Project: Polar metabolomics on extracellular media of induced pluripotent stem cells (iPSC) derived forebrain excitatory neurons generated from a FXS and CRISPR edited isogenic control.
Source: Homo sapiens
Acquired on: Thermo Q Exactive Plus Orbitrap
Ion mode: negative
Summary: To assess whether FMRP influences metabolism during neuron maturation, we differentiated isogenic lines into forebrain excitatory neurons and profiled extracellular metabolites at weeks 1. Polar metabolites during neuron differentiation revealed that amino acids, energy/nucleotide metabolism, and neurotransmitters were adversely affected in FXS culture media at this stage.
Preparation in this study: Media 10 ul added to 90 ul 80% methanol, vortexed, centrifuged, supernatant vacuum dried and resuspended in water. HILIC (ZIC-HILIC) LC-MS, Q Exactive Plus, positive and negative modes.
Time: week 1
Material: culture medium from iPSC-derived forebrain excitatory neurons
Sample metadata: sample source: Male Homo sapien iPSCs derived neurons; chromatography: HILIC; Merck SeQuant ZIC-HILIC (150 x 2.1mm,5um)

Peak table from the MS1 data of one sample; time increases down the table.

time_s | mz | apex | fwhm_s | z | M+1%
802 | 114.935 | 4.5e4 | 100 | - | -
802 | 125.899 | 3.5e4 | 9 | - | -
804 | 269.055 | 3.9e4 | 27 | - | -
806 | 83.012 | 3.0e4 | 10 | - | -
808 | 117.019 | 7.8e4 | 6 | - | -
808 | 104.024 | 5.1e4 | 16 | - | -
808 | 123.038 | 3.6e4 | 6 | - | -
808 | 231.100 | 3.1e4 | 7 | - | -
808 | 139.006 | 3.0e4 | 13 | - | -
809 | 117.927 | 2.3e5 | 59 | - | -
809 | 94.003 | 1.4e5 | 6 | - | -
809 | 182.046 | 6.3e4 | 7 | - | -
809 | 212.057 | 5.0e4 | 25 | - | -
809 | 118.003 | 5.0e4 | 7 | - | -
809 | 178.062 | 4.2e4 | 6 | - | -
809 | 207.088 | 3.9e4 | 16 | - | -
809 | 123.030 | 3.7e4 | 6 | - | -
809 | 97.003 | 3.5e4 | 6 | - | -
809 | 215.057 | 3.0e4 | 12 | - | -
809 | 153.066 | 2.9e4 | 13 | - | -
809 | 187.098 | 2.9e4 | 17 | - | -
811 | 224.094 | 6.4e4 | 4 | - | -
811 | 181.051 | 3.7e4 | 12 | - | -
812 | 74.992 | 1.9e5 | 72 | - | -
814 | 96.968 | 1.7e5 | 41 | - | -
814 | 132.983 | 3.5e4 | 14 | - | -
814 | 172.976 | 3.1e4 | 10 | - | -
815 | 176.046 | 9.3e4 | 10 | - | -
815 | 134.071 | 8.2e4 | 14 | - | -
815 | 108.032 | 4.1e4 | 9 | - | -
815 | 164.065 | 3.8e4 | 9 | - | -
815 | 141.030 | 3.8e4 | 7 | - | -
815 | 178.073 | 3.4e4 | 9 | - | -
817 | 155.035 | 7.4e4 | 16 | - | -
817 | 132.019 | 5.8e4 | 10 | - | -
817 | 137.046 | 5.3e4 | 16 | - | -
817 | 143.035 | 5.2e4 | 13 | - | -
817 | 215.093 | 4.0e4 | 7 | - | -
817 | 125.899 | 4.0e4 | 9 | - | -
817 | 220.084 | 3.9e4 | 5 | - | -
817 | 186.066 | 3.8e4 | 9 | - | -
817 | 112.050 | 3.4e4 | 36 | - | -
817 | 218.104 | 3.2e4 | 16 | - | -
817 | 163.050 | 3.2e4 | 7 | - | -
817 | 163.039 | 3.1e4 | 38 | - | -
817 | 100.003 | 3.1e4 | 7 | - | -
817 | 215.068 | 3.1e4 | 13 | - | -
818 | 192.077 | 4.9e4 | 14 | - | -
818 | 110.071 | 3.3e4 | 7 | - | -
818 | 253.145 | 3.0e4 | 4 | - | -
818 | 135.944 | 3.0e4 | 13 | - | -
820 | 123.901 | 1.1e5 | 117 | - | -
821 | 105.935 | 1.1e5 | 104 | - | -
822 | 107.933 | 5.5e4 | 90 | - | -
822 | 213.186 | 3.5e4 | 23 | - | -
824 | 125.899 | 5.3e4 | 6 | - | -
825 | 74.023 | 1.8e5 | 109 | - | -
825 | 134.071 | 8.2e4 | 10 | - | -
825 | 182.046 | 5.2e4 | 6 | - | -
825 | 170.046 | 4.8e4 | 17 | - | -
825 | 144.019 | 4.2e4 | 7 | - | -
825 | 158.054 | 4.1e4 | 7 | - | -
825 | 112.936 | 3.8e4 | 12 | - | -
825 | 168.041 | 3.7e4 | 15 | - | -
825 | 234.100 | 3.4e4 | 4 | - | -
825 | 181.051 | 3.3e4 | 7 | - | -
825 | 119.035 | 3.3e4 | 6 | - | -
825 | 164.938 | 3.3e4 | 23 | - | -
825 | 160.070 | 2.9e4 | 13 | - | -
827 | 199.133 | 3.5e4 | 17 | - | -
830 | 121.028 | 2.0e5 | 30 | - | -
830 | 74.992 | 1.7e5 | 9 | - | -
830 | 125.899 | 3.7e4 | 7 | - | -
831 | 156.894 | 3.1e4 | 30 | - | -
834 | 83.012 | 2.9e4 | 30 | - | -
835 | 117.019 | 1.3e5 | 6 | - | -
835 | 134.071 | 9.8e4 | 6 | - | -
835 | 79.029 | 5.9e4 | 12 | - | -
835 | 84.019 | 5.7e4 | 6 | - | -
835 | 218.068 | 5.4e4 | 20 | - | -
835 | 182.046 | 5.4e4 | 7 | - | -
835 | 176.082 | 5.1e4 | 19 | - | -
835 | 117.045 | 4.8e4 | 17 | - | -
835 | 104.024 | 4.7e4 | 6 | - | -
835 | 146.046 | 4.6e4 | 10 | - | -
835 | 94.040 | 4.5e4 | 9 | - | -
835 | 219.088 | 4.4e4 | 19 | - | -
835 | 143.035 | 4.4e4 | 12 | - | -
835 | 155.045 | 4.3e4 | 9 | - | -
835 | 141.030 | 4.0e4 | 16 | - | -
835 | 168.041 | 4.0e4 | 6 | - | -
835 | 119.035 | 3.9e4 | 7 | - | -
835 | 76.003 | 3.9e4 | 7 | - | -
835 | 75.993 | 3.9e4 | 15 | - | -
835 | 115.014 | 3.8e4 | 15 | - | -
835 | 220.084 | 3.7e4 | 3 | - | -
835 | 207.088 | 3.7e4 | 16 | - | -
835 | 135.038 | 3.5e4 | 9 | - | -
835 | 100.003 | 3.5e4 | 16 | - | -
835 | 192.077 | 3.4e4 | 10 | - | -
835 | 127.014 | 3.3e4 | 13 | - | -
835 | 164.065 | 3.3e4 | 7 | - | -
835 | 215.093 | 3.2e4 | 12 | - | -
835 | 172.070 | 3.1e4 | 7 | - | -
837 | 144.019 | 3.6e4 | 12 | - | -
837 | 118.003 | 3.2e4 | 9 | - | -
837 | 180.041 | 3.1e4 | 10 | - | -
840 | 212.057 | 3.1e4 | 12 | - | -
843 | 134.071 | 5.9e4 | 9 | - | -
844 | 74.992 | 1.9e5 | 17 | - | -
844 | 213.186 | 3.5e4 | 26 | - | -
846 | 135.944 | 3.5e4 | 28 | - | -
846 | 164.890 | 3.2e4 | 26 | - | -
846 | 199.133 | 3.0e4 | 17 | - | -
846 | 185.118 | 2.9e4 | 13 | - | -
849 | 136.051 | 2.2e5 | 9 | - | -
850 | 140.977 | 3.1e4 | 44 | - | -
851 | 176.941 | 3.3e4 | 83 | - | -
851 | 75.993 | 2.9e4 | 10 | - | -
854 | 159.893 | 3.2e4 | 29 | - | -
856 | 98.023 | 2.7e5 | 60 | - | -
856 | 93.008 | 2.5e5 | 22 | - | -
856 | 216.089 | 1.8e5 | 28 | - | -
856 | 158.046 | 1.5e5 | 22 | - | -
856 | 228.089 | 1.3e5 | 9 | - | -
856 | 120.019 | 1.3e5 | 26 | - | -
856 | 196.062 | 1.2e5 | 9 | - | -
856 | 191.057 | 1.1e5 | 19 | - | -
856 | 147.030 | 1.1e5 | 12 | - | -
856 | 160.062 | 1.1e5 | 12 | - | -
856 | 117.020 | 1.1e5 | 6 | - | -
856 | 158.035 | 1.1e5 | 9 | - | -
856 | 205.073 | 1.1e5 | 19 | - | -
856 | 200.057 | 1.0e5 | 17 | - | -
856 | 94.003 | 9.8e4 | 20 | - | -
856 | 176.046 | 9.4e4 | 7 | - | -
856 | 135.019 | 9.0e4 | 17 | - | -
856 | 169.051 | 8.7e4 | 20 | - | -
856 | 217.073 | 8.7e4 | 15 | - | -
856 | 172.051 | 8.6e4 | 7 | - | -
856 | 107.036 | 8.5e4 | 15 | - | -
856 | 211.073 | 8.4e4 | 20 | - | -
856 | 185.046 | 8.3e4 | 12 | - | -
856 | 159.030 | 8.2e4 | 13 | - | -
856 | 142.040 | 8.1e4 | 20 | - | -
856 | 230.104 | 7.8e4 | 3 | - | -
856 | 134.071 | 7.7e4 | 30 | - | -
856 | 241.084 | 7.7e4 | 8 | - | -
856 | 137.046 | 7.4e4 | 10 | - | -
856 | 143.035 | 7.3e4 | 13 | - | -
856 | 170.046 | 7.3e4 | 9 | - | -
856 | 226.073 | 7.2e4 | 7 | - | -
856 | 155.035 | 7.1e4 | 9 | - | -
856 | 239.105 | 7.0e4 | 4 | - | -
856 | 190.062 | 6.7e4 | 20 | - | -
856 | 243.100 | 6.6e4 | 13 | - | -
856 | 151.061 | 6.5e4 | 19 | - | -
856 | 240.089 | 6.3e4 | 5 | 1 | 3
856 | 189.041 | 5.8e4 | 7 | - | -
856 | 182.046 | 5.7e4 | 10 | - | -
856 | 115.029 | 5.6e4 | 13 | - | -
856 | 224.094 | 5.4e4 | 9 | - | -
856 | 186.067 | 5.4e4 | 4 | - | -
856 | 215.093 | 5.3e4 | 6 | - | -
856 | 244.084 | 5.3e4 | 7 | - | -
856 | 188.093 | 5.3e4 | 10 | - | -
856 | 97.003 | 5.3e4 | 9 | - | -
856 | 246.100 | 5.2e4 | 3 | - | -
856 | 146.046 | 4.8e4 | 10 | - | -
856 | 219.088 | 4.8e4 | 20 | - | -
856 | 197.057 | 4.5e4 | 4 | - | -
856 | 172.976 | 4.4e4 | 115 | - | -
856 | 76.003 | 4.3e4 | 7 | - | -
856 | 187.073 | 4.3e4 | 10 | - | -
856 | 84.019 | 4.3e4 | 19 | - | -
856 | 178.073 | 4.3e4 | 9 | - | -
856 | 123.030 | 4.3e4 | 9 | - | -
856 | 234.099 | 4.2e4 | 4 | - | -
856 | 144.019 | 4.2e4 | 12 | - | -
856 | 231.088 | 4.2e4 | 3 | - | -
856 | 227.068 | 4.1e4 | 4 | - | -
856 | 258.100 | 4.1e4 | 3 | - | -
856 | 201.089 | 4.1e4 | 12 | - | -
856 | 172.070 | 4.1e4 | 13 | - | -
856 | 197.083 | 4.0e4 | 13 | - | -
856 | 269.116 | 4.0e4 | 6 | - | -
856 | 164.065 | 3.9e4 | 22 | - | -
856 | 207.088 | 3.9e4 | 26 | - | -
856 | 192.077 | 3.9e4 | 19 | - | -
856 | 239.068 | 3.9e4 | 6 | - | -
856 | 282.111 | 3.8e4 | 7 | - | -
856 | 158.054 | 3.8e4 | 19 | - | -
856 | 104.024 | 3.7e4 | 20 | - | -
856 | 215.068 | 3.7e4 | 13 | - | -
856 | 227.105 | 3.5e4 | 7 | - | -
856 | 188.082 | 3.4e4 | 6 | - | -
856 | 294.111 | 3.4e4 | 6 | - | -
856 | 206.068 | 3.4e4 | 7 | - | -
856 | 174.041 | 3.3e4 | 9 | - | -
856 | 116.923 | 3.3e4 | 26 | - | -
856 | 126.019 | 3.3e4 | 22 | - | -
856 | 187.098 | 3.2e4 | 10 | - | -
856 | 242.068 | 3.2e4 | 4 | - | -
856 | 123.066 | 3.2e4 | 7 | - | -
856 | 271.095 | 3.2e4 | 12 | - | -
856 | 231.100 | 3.1e4 | 7 | - | -
856 | 264.101 | 3.1e4 | 4 | - | -
856 | 278.116 | 3.0e4 | 4 | - | -
856 | 285.111 | 3.0e4 | 9 | - | -
857 | 118.003 | 5.2e4 | 9 | - | -
857 | 79.029 | 4.7e4 | 19 | - | -
857 | 132.983 | 4.0e4 | 167 | - | -
857 | 126.030 | 3.6e4 | 23 | - | -
862 | 74.992 | 1.8e5 | 23 | - | -
863 | 213.186 | 3.7e4 | 36 | - | -
865 | 71.012 | 3.0e4 | 36 | - | -
866 | 94.040 | 4.1e4 | 23 | - | -
866 | 220.084 | 3.5e4 | 6 | - | -
866 | 185.118 | 3.3e4 | 41 | - | -
866 | 108.032 | 3.1e4 | 6 | - | -
867 | 117.020 | 8.6e4 | 12 | - | -
867 | 76.003 | 4.0e4 | 9 | - | -
867 | 218.104 | 3.2e4 | 19 | - | -
867 | 201.089 | 3.0e4 | 16 | - | -
869 | 114.933 | 2.4e5 | 36 | - | -
870 | 151.039 | 4.2e4 | 158 | - | -
870 | 112.050 | 3.4e4 | 29 | - | -
870 | 165.074 | 3.0e4 | 19 | - | -
872 | 72.008 | 3.6e4 | 28 | - | -
872 | 196.910 | 3.1e4 | 28 | - | -
875 | 74.023 | 1.8e5 | 77 | - | -
875 | 123.030 | 4.1e4 | 13 | - | -
875 | 144.019 | 4.0e4 | 9 | - | -
875 | 168.041 | 3.6e4 | 12 | - | -
875 | 140.977 | 3.4e4 | 29 | - | -
875 | 182.056 | 3.1e4 | 26 | - | -
875 | 77.968 | 3.1e4 | 19 | - | -
878 | 219.175 | 3.0e4 | 25 | - | -
885 | 121.028 | 2.3e5 | 57 | - | -
886 | 116.931 | 3.7e4 | 6 | - | -
888 | 116.923 | 4.1e4 | 16 | - | -
889 | 98.023 | 2.3e5 | 6 | - | -
889 | 117.020 | 8.3e4 | 16 | - | -
889 | 77.968 | 2.9e4 | 6 | - | -
891 | 94.003 | 1.1e5 | 6 | - | -
891 | 134.071 | 6.6e4 | 20 | - | -
891 | 143.035 | 5.2e4 | 10 | - | -
891 | 84.019 | 4.4e4 | 6 | - | -
891 | 132.039 | 4.2e4 | 13 | - | -
891 | 118.003 | 4.0e4 | 32 | - | -
891 | 104.024 | 3.9e4 | 17 | - | -
891 | 149.054 | 3.6e4 | 13 | - | -
891 | 163.050 | 3.3e4 | 7 | - | -
891 | 149.082 | 3.0e4 | 12 | - | -
891 | 201.089 | 3.0e4 | 9 | - | -
891 | 168.041 | 3.0e4 | 7 | - | -
895 | 98.023 | 2.1e5 | 9 | - | -
895 | 185.046 | 6.7e4 | 16 | - | -
895 | 170.046 | 5.5e4 | 15 | - | -
895 | 230.068 | 4.7e4 | 10 | - | -
895 | 146.046 | 4.7e4 | 13 | - | -
895 | 182.046 | 4.6e4 | 12 | - | -
895 | 192.077 | 4.4e4 | 26 | - | -
895 | 144.019 | 4.4e4 | 15 | - | -
895 | 79.029 | 4.3e4 | 20 | - | -
895 | 186.067 | 4.2e4 | 9 | - | -
895 | 135.038 | 3.6e4 | 10 | - | -
895 | 231.088 | 3.5e4 | 12 | - | -
895 | 218.104 | 3.3e4 | 13 | - | -
895 | 258.100 | 3.2e4 | 10 | - | -
895 | 127.014 | 3.1e4 | 7 | - | -
896 | 74.992 | 1.8e5 | 10 | - | -
896 | 94.037 | 3.6e4 | 81 | - | -
898 | 155.045 | 3.1e4 | 12 | - | -
899 | 117.019 | 1.1e5 | 6 | - | -
899 | 189.041 | 4.4e4 | 13 | - | -
899 | 94.040 | 4.1e4 | 17 | - | -
899 | 172.070 | 3.4e4 | 10 | - | -
899 | 165.074 | 3.1e4 | 15 | - | -
899 | 165.018 | 3.1e4 | 12 | - | -
899 | 168.041 | 3.0e4 | 6 | - | -
901 | 144.066 | 3.3e4 | 45 | - | -
901 | 71.012 | 3.0e4 | 23 | - | -
902 | 196.910 | 3.2e4 | 49 | - | -
902 | 75.993 | 2.9e4 | 30 | - | -
905 | 117.020 | 5.6e4 | 10 | - | -
907 | 165.018 | 3.4e4 | 17 | - | -
911 | 84.019 | 4.3e4 | 13 | - | -
911 | 123.030 | 4.2e4 | 13 | - | -
911 | 91.930 | 3.2e4 | 26 | - | -
912 | 94.003 | 9.6e4 | 13 | - | -
912 | 104.024 | 4.4e4 | 13 | - | -
912 | 94.040 | 4.1e4 | 6 | - | -
912 | 116.931 | 4.1e4 | 22 | - | -
912 | 118.003 | 4.0e4 | 6 | - | -
912 | 180.041 | 3.7e4 | 17 | - | -
912 | 119.035 | 3.6e4 | 29 | - | -
912 | 79.029 | 3.4e4 | 13 | - | -
912 | 187.073 | 3.2e4 | 7 | - | -
912 | 174.041 | 3.2e4 | 7 | - | -
912 | 146.046 | 3.1e4 | 12 | - | -
912 | 215.057 | 3.0e4 | 12 | - | -
912 | 144.019 | 3.0e4 | 12 | - | -
914 | 94.992 | 1.8e5 | 123 | - | -
914 | 131.060 | 2.9e4 | 13 | - | -
915 | 76.990 | 3.7e4 | 152 | - | -
917 | 168.049 | 3.6e4 | 42 | - | -
918 | 156.066 | 3.1e4 | 15 | - | -
920 | 116.932 | 3.9e4 | 6 | - | -
921 | 121.028 | 2.0e5 | 32 | - | -
921 | 117.019 | 1.2e5 | 6 | - | -
921 | 226.073 | 7.6e4 | 3 | - | -
921 | 212.057 | 5.2e4 | 12 | - | -
921 | 180.077 | 4.8e4 | 30 | - | -
921 | 118.003 | 4.6e4 | 9 | - | -
921 | 123.030 | 4.6e4 | 9 | - | -
921 | 189.041 | 4.5e4 | 26 | - | -
921 | 164.939 | 4.1e4 | 83 | - | -
921 | 116.923 | 4.1e4 | 25 | - | -
921 | 79.029 | 3.9e4 | 9 | - | -
921 | 271.095 | 3.6e4 | 6 | - | -
921 | 159.893 | 3.5e4 | 65 | - | -
921 | 227.068 | 3.4e4 | 22 | - | -
921 | 149.082 | 3.2e4 | 7 | - | -
921 | 206.068 | 3.2e4 | 23 | - | -
921 | 222.078 | 3.2e4 | 6 | - | -
921 | 211.062 | 3.2e4 | 9 | - | -
921 | 201.089 | 3.1e4 | 9 | - | -
921 | 102.018 | 3.0e4 | 10 | - | -
921 | 257.079 | 3.0e4 | 4 | - | -
921 | 227.094 | 3.0e4 | 4 | - | -
923 | 168.041 | 3.7e4 | 9 | - | -
923 | 91.039 | 3.6e4 | 78 | - | -
923 | 119.035 | 3.6e4 | 7 | - | -
923 | 117.045 | 3.5e4 | 26 | - | -
923 | 207.088 | 3.2e4 | 12 | - | -
923 | 123.038 | 3.1e4 | 12 | - | -
923 | 192.077 | 2.9e4 | 13 | - | -
924 | 98.023 | 2.5e5 | 48 | - | -
924 | 104.024 | 4.3e4 | 9 | - | -
924 | 84.019 | 3.9e4 | 7 | - | -
924 | 220.084 | 3.8e4 | 9 | - | -
924 | 97.003 | 3.6e4 | 9 | - | -
924 | 146.046 | 3.6e4 | 10 | - | -
924 | 168.049 | 3.4e4 | 13 | - | -
926 | 74.992 | 1.8e5 | 32 | - | -
926 | 107.037 | 5.4e4 | 26 | - | -
926 | 141.030 | 4.6e4 | 46 | - | -
926 | 182.056 | 3.7e4 | 9 | - | -
926 | 164.065 | 3.5e4 | 9 | - | -
926 | 72.008 | 3.5e4 | 44 | - | -
926 | 215.057 | 3.5e4 | 10 | - | -
926 | 227.107 | 3.3e4 | 6 | - | -
927 | 156.894 | 3.8e4 | 76 | - | -
927 | 120.971 | 3.1e4 | 67 | - | -
928 | 116.923 | 4.1e4 | 9 | - | -
934 | 116.932 | 4.4e4 | 20 | - | -
934 | 160.892 | 3.6e4 | 74 | - | -
934 | 285.111 | 3.3e4 | 4 | - | -
936 | 97.003 | 3.4e4 | 12 | - | -
937 | 74.992 | 1.7e5 | 7 | - | -
937 | 117.019 | 1.1e5 | 4 | - | -
937 | 134.071 | 7.9e4 | 33 | - | -
937 | 104.024 | 6.1e4 | 9 | - | -
937 | 182.056 | 3.8e4 | 12 | - | -
937 | 178.073 | 3.5e4 | 10 | - | -
937 | 201.089 | 3.4e4 | 13 | - | -
937 | 180.041 | 3.4e4 | 10 | - | -
937 | 218.104 | 3.4e4 | 25 | - | -
937 | 234.100 | 3.1e4 | 4 | - | -
937 | 174.030 | 3.1e4 | 7 | - | -
937 | 227.068 | 3.1e4 | 6 | - | -
939 | 182.046 | 4.9e4 | 19 | - | -
939 | 119.035 | 4.1e4 | 12 | - | -
939 | 141.066 | 3.5e4 | 13 | - | -
939 | 163.039 | 3.2e4 | 51 | - | -
941 | 141.030 | 4.5e4 | 12 | - | -
941 | 156.894 | 3.5e4 | 26 | - | -
943 | 134.071 | 6.4e4 | 15 | - | -
943 | 172.070 | 4.1e4 | 41 | - | -
943 | 146.046 | 3.9e4 | 10 | - | -
943 | 192.077 | 3.8e4 | 29 | - | -
943 | 194.056 | 3.6e4 | 15 | - | -
943 | 144.066 | 3.2e4 | 51 | - | -
943 | 168.049 | 3.1e4 | 16 | - | -
943 | 120.971 | 3.1e4 | 9 | - | -
943 | 221.068 | 3.0e4 | 6 | - | -
943 | 160.070 | 2.9e4 | 22 | - | -
944 | 158.054 | 3.2e4 | 13 | - | -
944 | 135.944 | 2.9e4 | 9 | - | -
947 | 74.992 | 1.6e5 | 13 | - | -
949 | 116.923 | 4.8e4 | 15 | - | -
949 | 199.133 | 4.0e4 | 83 | - | -
950 | 165.074 | 3.1e4 | 32 | - | -
952 | 116.932 | 4.2e4 | 9 | - | -
952 | 152.071 | 3.0e4 | 19 | - | -
952 | 186.067 | 3.0e4 | 20 | - | -
952 | 201.089 | 2.9e4 | 9 | - | -
952 | 140.977 | 2.9e4 | 19 | - | -
953 | 98.023 | 2.4e5 | 9 | - | -
